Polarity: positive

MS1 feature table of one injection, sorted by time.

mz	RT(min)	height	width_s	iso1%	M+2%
118.065	2.21	4.0e3	2	-	-
449.245	2.21	3.9e3	2	77	-
176.049	2.22	3.0e4	3	-	-
334.161	2.22	2.3e4	2	20	-
131.064	2.22	2.2e4	1	-	-
102.037	2.22	2.0e4	3	5	-
124.075	2.22	1.7e4	3	-	-
191.118	2.22	1.4e4	2	-	-
317.560	2.22	1.1e4	2	-	-
482.759	2.22	9.6e3	3	55	-
177.103	2.22	7.6e3	3	-	-
181.080	2.22	7.1e3	3	-	-
403.561	2.22	6.8e3	2	-	-
402.190	2.22	6.4e3	3	34	-
148.075	2.22	5.3e3	3	-	-
193.055	2.22	5.2e3	2	-	-
130.056	2.22	5.1e3	1	-	-
353.104	2.22	4.9e3	3	-	-
135.549	2.22	4.7e3	2	-	-
225.100	2.22	4.3e3	3	-	-
135.091	2.22	4.1e3	3	-	-
446.261	2.22	1.7e4	2	24	-
593.328	2.22	1.4e4	2	33	-
384.184	2.23	1.6e4	2	34	-
729.413	2.23	1.1e4	2	32	-
373.203	2.23	6.4e3	3	-	-
384.685	2.23	6.2e3	3	-	-
356.205	2.23	5.0e3	2	-	-
517.260	2.23	2.3e4	2	22	-
630.346	2.23	7.6e3	2	26	-
256.459	2.23	7.1e3	2	-	-
272.142	2.23	6.0e3	1	-	-
472.759	2.23	5.7e3	3	-	-
485.358	2.24	2.3e4	2	24	-
302.194	2.24	9.9e3	2	-	-
606.316	2.24	4.7e3	2	55	-
480.263	2.26	6.3e3	3	48	-
586.339	2.26	1.1e4	2	56	-
266.648	2.26	7.9e3	3	-	-
390.215	2.26	4.7e3	2	-	-
